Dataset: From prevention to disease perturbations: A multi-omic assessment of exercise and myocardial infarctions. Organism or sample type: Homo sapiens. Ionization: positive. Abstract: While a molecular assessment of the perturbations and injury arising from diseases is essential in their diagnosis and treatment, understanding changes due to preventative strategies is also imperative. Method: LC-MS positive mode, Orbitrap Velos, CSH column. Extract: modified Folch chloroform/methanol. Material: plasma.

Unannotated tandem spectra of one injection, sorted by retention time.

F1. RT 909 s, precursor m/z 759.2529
# Ion m/z;int
742.4346;0.35
741.4852;0.16
736.1359;0.10
731.1185;0.31
729.2080;0.33
710.4194;0.31
700.4317;0.57
699.3666;0.67
697.8782;0.25
673.2739;0.44
669.1709;0.29
659.0872;0.23
634.4722;0.15
617.4320;0.47
610.2074;0.10
541.3025;0.37
531.1779;0.15
510.4598;0.11
504.0963;0.27
503.2421;1.00
435.0912;0.22
430.0347;0.14
429.0452;0.66
385.0798;0.18
300.2921;0.15
284.1945;0.46
281.1260;0.55
184.2028;0.69

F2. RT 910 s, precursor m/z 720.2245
# Ion m/z;int
656.9021;0.10
625.4619;0.08
601.8102;0.08
455.3034;0.08
433.0854;0.10
431.9466;0.08
431.0851;0.15
362.0259;0.14
361.0267;0.19
359.0645;0.35
358.0683;0.40
357.0674;1.00
356.0706;0.45
355.0694;0.33
345.0127;0.28
344.0129;0.19
343.0156;0.52
342.0157;0.15
341.0226;0.10
301.0579;0.09
287.0071;0.14
283.0485;0.26
282.0508;0.14
281.0511;0.18
274.8626;0.08
268.9964;0.16
268.0026;0.10
260.2130;0.08
252.7751;0.08
240.0769;0.12
239.0762;0.46
238.0793;0.32
237.0789;0.52
225.0563;0.12
184.0729;0.23
149.0446;0.12

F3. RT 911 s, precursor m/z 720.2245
# Ion m/z;int
685.1664;0.55
684.2677;0.03
671.1642;1.00
670.4884;0.20
669.3599;0.06
655.0398;0.14
653.7244;0.02
523.2755;0.04
449.0861;0.19
448.1034;0.12
447.0626;0.21
446.1362;0.06
445.1064;0.03
433.0651;0.30
432.0919;0.23
431.0690;0.37
429.9925;0.09
429.0557;0.09
375.0866;0.05
374.0616;0.05
373.0984;0.17
372.0954;0.02
371.2583;0.05
359.0126;0.07
358.0275;0.04
357.0646;0.13
356.1172;0.04
355.1017;0.03
301.1411;0.03
299.1217;0.04
298.1923;0.03
297.0194;0.04
283.0411;0.05
224.9630;0.02

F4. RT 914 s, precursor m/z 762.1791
# Ion m/z;int
549.0207;0.03
534.9700;1.00
460.9518;0.22
418.9943;0.03
400.9849;0.13
299.0623;0.02
281.0510;0.05
239.0948;0.02
221.0844;0.12
184.0734;0.06
167.0556;0.02
149.0449;0.31
147.0657;0.18

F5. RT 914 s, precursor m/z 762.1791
# Ion m/z;int
745.7447;0.05
745.0818;1.00
744.2070;0.24
728.9285;0.02
727.0439;0.28
711.0259;0.20
697.0213;0.04
655.6917;0.02
654.9612;0.53
639.0184;0.10
622.9891;0.11

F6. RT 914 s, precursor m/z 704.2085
# Ion m/z;int
429.0875;0.07
371.1010;0.05
359.0279;0.14
355.0697;1.00
341.0173;0.29
299.0614;0.15
297.0818;0.03
285.0094;0.21
281.0509;0.36
266.9987;0.21
225.0440;0.09
223.0636;0.33
207.0323;0.08
184.0729;0.04
149.0448;0.04
147.0657;0.02

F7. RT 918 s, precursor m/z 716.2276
# Ion m/z;int
591.7592;0.02
429.0873;0.16
371.1011;0.05
359.0278;0.23
355.0697;1.00
341.0174;0.56
311.0993;0.03
299.0613;0.12
297.0813;0.03
285.0092;0.20
281.0510;0.33
266.9988;0.16
237.0792;0.63
225.0427;0.05
223.0638;0.13
221.0855;0.06
207.0323;0.04
184.0734;0.12
163.0612;0.03
149.0447;0.10
147.0656;0.05

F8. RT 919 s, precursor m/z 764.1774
# Ion m/z;int
536.9693;1.00
535.9700;0.24
534.9722;0.18
464.4921;0.05
462.9461;0.21
231.8918;0.06
221.0860;0.11
184.0728;0.21
171.9810;0.05
149.0446;0.32
149.0138;0.07
147.0656;0.18
100.9804;0.05

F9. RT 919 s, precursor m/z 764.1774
# Ion m/z;int
747.2012;1.00
746.5070;0.40
744.7580;0.02
731.1508;0.02
729.1882;0.22
728.3641;0.04
713.0917;0.19
699.1266;0.04
658.1159;0.03
657.1323;0.39
656.2400;0.09
655.0848;0.05
640.9890;0.08
625.1498;0.09
623.3634;0.02

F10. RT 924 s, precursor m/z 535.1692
# Ion m/z;int
526.8513;0.10
518.1854;0.32
517.0168;1.00
515.6696;0.03
503.3365;0.03
499.5571;0.04
491.9202;0.03
477.8586;0.03
476.9955;0.04
475.3006;0.05
474.6786;0.04
449.9254;0.06
414.9116;0.06
237.0435;0.04

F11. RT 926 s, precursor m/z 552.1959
# Ion m/z;int
544.0657;0.09
542.9022;0.07
535.4609;1.00
534.5826;0.51
533.5264;0.51
526.7463;0.05
523.2459;0.07
517.0617;0.12
515.8602;0.10
509.9520;0.06
508.7649;0.07
507.6085;0.10
506.0810;0.05
503.2630;0.07
496.3513;0.85
495.3033;0.44
492.2061;0.28
491.2705;0.08
474.4018;0.05
470.3215;0.56
467.4020;0.18
418.3253;0.10
414.2530;0.05
412.2358;0.04
393.2408;0.05
370.8438;0.10
314.3160;0.04
313.2863;0.05
295.3578;0.11
281.2890;0.11
263.1641;0.05
254.0971;0.07
245.2040;0.06
239.2474;0.10
219.2015;0.05
161.1480;0.05

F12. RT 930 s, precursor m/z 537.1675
# Ion m/z;int
527.9832;0.19
520.1353;1.00
519.3708;0.46
518.4404;0.30
504.9580;0.06
504.0729;0.34
503.1961;0.05
502.4169;0.08
501.4113;0.07
499.3405;0.05
492.9088;0.14
481.2631;0.08
479.1848;0.09
478.2137;0.06
477.0851;0.37
475.3197;0.06
474.0345;0.05
473.1220;0.06
455.0481;0.11
452.0506;0.19
450.2542;0.04
446.5059;0.06
441.4780;0.05
423.2931;0.06
419.8322;0.04
419.1673;0.04
397.1117;0.06
393.4619;0.04
311.3093;0.04
299.3279;0.15
293.0504;0.04
282.2242;0.08
281.2625;0.35
263.2309;0.04
241.2404;0.06
135.0959;0.04

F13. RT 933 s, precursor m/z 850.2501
# Ion m/z;int
667.4540;0.05
656.1678;0.02
530.6559;0.02
429.0893;0.09
415.0384;0.04
406.6695;0.02
371.1023;0.04
359.0286;0.18
355.0699;1.00
341.0173;0.43
299.0618;0.20
297.0831;0.03
285.0094;0.27
281.0511;0.38
279.8153;0.02
266.9992;0.25
225.0421;0.09
223.0635;0.14
221.0835;0.04
213.1175;0.02
207.0312;0.06
202.8946;0.02
184.0722;0.05
149.0448;0.10
147.0660;0.06
138.8284;0.02

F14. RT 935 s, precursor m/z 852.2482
# Ion m/z;int
817.2455;1.00
816.5445;0.27
815.3391;0.09
801.3000;0.02
595.2400;0.02
579.1763;0.09
578.1868;0.03
577.1350;0.04
521.1185;0.04
519.1884;0.03
505.1143;0.11
504.1981;0.06
503.2001;0.07
447.1972;0.12
446.1180;0.05
445.0950;0.11
431.1485;0.10
430.1528;0.06
429.1509;0.07
373.1062;0.10
372.2496;0.07
371.1192;0.11
357.0635;0.24
356.1010;0.23
355.0732;0.37
343.0237;0.03
342.1002;0.02
341.0852;0.03
299.0710;0.02
283.0751;0.05
282.1308;0.04
281.0232;0.08
267.0269;0.04

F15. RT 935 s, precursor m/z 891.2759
# Ion m/z;int
881.7395;0.21
873.7333;0.30
865.1766;0.21
859.6266;0.52
855.6458;0.41
852.0198;0.22
844.3503;0.44
832.4518;0.25
826.8742;0.36
809.4099;0.68
806.3360;1.00
805.6082;0.50
794.9061;0.21
788.4888;0.22
772.3268;0.23
770.8058;0.23
748.8072;0.39
739.9109;0.26
715.4932;0.29
687.6865;0.26
669.2112;0.30
668.2943;0.22
648.6569;0.24
631.6961;0.95
625.6315;0.22
609.5221;0.71
607.4633;0.18
591.2668;0.18
566.8821;0.27
477.4171;0.19
430.1102;0.24
352.9631;0.32
309.0251;0.18
283.0938;0.89
281.3486;0.18
267.0735;0.66

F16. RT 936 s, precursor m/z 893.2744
# Ion m/z;int
876.5389;0.09
874.6172;0.04
857.3198;0.08
854.4589;0.07
850.7213;0.09
849.4423;0.10
837.7867;0.08
834.9131;0.14
829.0339;0.04
813.4262;0.06
810.5248;0.09
809.2172;0.06
808.3865;0.04
807.2810;0.04
777.4335;0.23
773.7302;0.17
744.1154;0.11
671.2068;0.11
655.3911;0.28
636.2244;0.12
633.3149;0.06
607.4138;1.00
599.3015;0.25
594.1119;0.06
562.4540;0.07
557.2785;0.05
552.3242;0.10
541.2814;0.06
526.2445;0.14
520.0954;0.06
503.4188;0.06
487.3782;0.08
452.1932;0.06
448.9718;0.14
433.3161;0.09
305.2463;0.07

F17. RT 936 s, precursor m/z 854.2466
# Ion m/z;int
819.1992;1.00
818.3368;0.21
817.1744;0.03
581.0816;0.08
580.0363;0.05
579.1340;0.05
523.1422;0.02
507.1743;0.06
506.0865;0.04
505.1666;0.07
504.1276;0.03
449.0753;0.05
448.0676;0.04
447.0873;0.08
446.1277;0.03
445.1249;0.03
433.1260;0.03
432.0319;0.03
431.0605;0.07
430.1465;0.03
429.1347;0.03
375.1360;0.03
374.0484;0.05
373.0608;0.09
372.1131;0.04
371.0703;0.04
359.0619;0.07
358.0353;0.11
357.0473;0.29
356.0479;0.14
355.0346;0.16
342.9749;0.03
299.1169;0.03
283.0928;0.07
282.1086;0.03
281.1135;0.03

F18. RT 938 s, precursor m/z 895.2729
# Ion m/z;int
877.5765;0.06
838.8179;0.04
836.7181;0.03
834.6071;0.04
832.6825;0.05
809.2162;0.03
747.1802;0.05
673.1306;0.02
653.5595;0.05
652.4726;0.02
635.6093;1.00
613.6447;0.05
609.5571;0.04
608.5365;0.08
607.5116;0.09
600.4004;0.02
582.1973;0.03
543.2382;0.02
450.2271;0.03
449.1561;0.03
427.8618;0.03
343.1075;0.02
286.8590;0.02
283.0665;0.19

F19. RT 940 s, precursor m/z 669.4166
# Ion m/z;int
611.3591;0.20
607.8018;0.13
555.3019;0.72
499.2395;1.00
470.9096;0.13
443.1545;0.18
414.0426;0.12
359.1336;0.13
301.0594;0.12
239.0923;0.13
232.1475;0.13
208.0041;0.25
134.9302;0.11
126.0618;0.11
121.9771;0.12

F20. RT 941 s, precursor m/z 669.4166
# Ion m/z;int
653.0596;0.18
651.4691;0.35
640.3772;0.05
639.2595;0.08
634.4109;0.03
633.3209;0.07
613.3386;0.04
611.4186;1.00
609.5384;0.15
608.6591;0.05
606.4338;0.04
598.3613;0.03
595.3450;0.03
586.6391;0.05
584.1578;0.10
579.0879;0.15
577.9730;0.03
566.6791;0.06
565.1989;0.03
562.2238;0.03
549.1895;0.03
548.3559;0.04
546.5892;0.03
532.8940;0.04
508.8485;0.03
483.4255;0.04
477.4074;0.03
469.4663;0.08
459.1960;0.03
445.1806;0.03
441.4207;0.04
431.2664;0.03
369.3254;0.06
339.3517;0.04
311.3077;0.03
300.9858;0.03

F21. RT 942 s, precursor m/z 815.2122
# Ion m/z;int
798.4630;0.04
797.6160;0.09
796.7154;0.08
785.0291;0.05
783.6271;0.02
779.5548;0.02
776.7287;0.02
773.4559;0.05
772.3223;0.05
757.5741;0.03
756.5070;0.12
755.4656;0.59
754.5132;0.21
753.6318;0.03
738.2356;0.04
729.9047;0.02
726.5260;0.02
711.4288;0.02
699.5508;0.07
698.6230;0.03
697.5716;1.00
696.4324;0.07
695.5325;0.05
666.4176;0.03
636.1853;0.02
545.3177;0.03
322.0258;0.02
184.1599;0.04

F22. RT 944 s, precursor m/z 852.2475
# Ion m/z;int
817.2526;1.00
816.5407;0.25
815.2841;0.07
800.9676;0.05
595.1326;0.03
579.1804;0.09
578.3826;0.05
577.3302;0.03
521.2390;0.04
519.3568;0.02
505.1139;0.15
504.2951;0.06
503.2089;0.07
447.1432;0.10
446.2151;0.07
445.1268;0.10
431.1276;0.10
430.1065;0.05
429.1519;0.06
373.1211;0.10
372.1359;0.06
371.0571;0.09
357.0914;0.27
356.0744;0.22
355.0515;0.37
343.0986;0.03
342.1165;0.02
341.1468;0.04
299.0755;0.02
283.0701;0.05
282.0733;0.04
281.0321;0.06
267.0317;0.04
223.1426;0.02

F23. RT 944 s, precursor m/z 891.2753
# Ion m/z;int
873.6160;0.26
861.3779;0.10
855.4979;0.20
831.3896;0.30
830.4702;0.93
829.7661;0.09
805.5883;0.09
794.5361;0.13
793.5140;0.06
784.0651;0.25
770.5021;0.16
769.5621;0.13
760.5172;0.27
747.7263;0.15
729.8891;0.06
713.6328;0.06
699.7869;0.12
698.3726;0.06
697.5900;1.00
672.2988;0.08
669.1393;0.34
633.3559;0.05
631.5620;0.06
579.8393;0.04
560.2174;0.08
503.2853;0.15
445.1751;0.28
400.1166;0.11
370.0203;0.09
337.0070;0.05
307.3223;0.07
288.1036;0.08

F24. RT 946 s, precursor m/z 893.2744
# Ion m/z;int
877.3560;0.13
860.8626;0.33
857.6011;0.21
854.5635;0.14
851.3973;0.29
835.7137;0.39
834.7404;0.98
833.3498;0.31
832.5454;0.42
831.5990;0.29
819.4955;0.35
817.7354;0.74
816.8896;1.00
815.6160;0.28
807.6910;0.28
790.7211;0.33
773.8333;0.40
761.6320;0.45
704.6031;0.20
700.5929;0.15
699.7817;0.42
698.6738;0.19
697.6661;0.71
680.6075;0.16
677.6537;0.19
655.4282;0.35
642.7619;0.12
638.9286;0.19
635.4508;0.21
623.5937;0.31
608.4686;0.19
579.5194;0.20
576.5223;0.16
537.1521;0.22
510.6956;0.23
364.0005;0.14

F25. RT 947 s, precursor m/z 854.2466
# Ion m/z;int
819.2165;1.00
817.7670;0.08
816.5618;0.03
802.9537;0.02
794.5311;0.03
697.6113;0.03
655.3304;0.03
596.4169;0.03
581.1516;0.04
580.3008;0.03
579.2503;0.03
521.1944;0.03
507.2171;0.04
506.1705;0.04
505.2291;0.08
504.3662;0.04
449.1628;0.05
448.1516;0.03
447.1604;0.07
445.1553;0.03
432.4351;0.05
431.1460;0.04
375.1672;0.03
374.1476;0.04
373.1724;0.08
372.1826;0.05
371.1141;0.04
359.0901;0.05
358.2347;0.11
357.0762;0.20
356.0828;0.14
355.0644;0.20
284.1068;0.03
282.9085;0.03
281.1315;0.03
269.2450;0.05

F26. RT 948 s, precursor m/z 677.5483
# Ion m/z;int
186.0776;0.11
185.0768;0.27
184.0733;1.00
124.9997;0.03

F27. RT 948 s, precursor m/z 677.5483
# Ion m/z;int
659.6129;0.04
658.6077;0.10
186.0553;0.04
185.0395;0.21
184.0671;1.00

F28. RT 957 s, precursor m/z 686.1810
# Ion m/z;int
429.0886;0.17
371.1012;0.04
359.0287;0.07
355.0702;1.00
341.0179;0.16
299.0619;0.26
297.0825;0.06
285.0097;0.14
281.0512;0.65
266.9991;0.13
225.0431;0.14
223.0638;0.55
207.0325;0.10
149.0449;0.02

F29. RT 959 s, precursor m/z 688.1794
# Ion m/z;int
431.0870;0.22
430.0894;0.08
429.0902;0.10
371.1019;0.03
361.0263;0.06
360.0295;0.03
359.0287;0.09
357.0676;1.00
356.0708;0.50
355.0702;0.94
343.0151;0.15
342.0175;0.06
341.0175;0.14
301.0590;0.22
300.0622;0.13
299.0609;0.33
297.0816;0.08
287.0071;0.09
286.0096;0.05
285.0094;0.16
283.0483;0.49
282.0517;0.34
281.0512;0.74
268.9952;0.08
267.9989;0.08
266.9990;0.13
227.0396;0.06
226.0437;0.05
225.0566;0.30
224.0639;0.22
223.0637;0.84
209.0290;0.05
208.0327;0.04
207.0327;0.16
184.0735;0.11
149.0448;0.04

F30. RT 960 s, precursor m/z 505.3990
# Ion m/z;int
322.1785;0.71
250.9023;0.68
221.9754;0.73
198.8370;0.78
195.0202;0.80
148.0392;0.62
144.1858;0.71
128.9540;1.00
112.1008;0.86
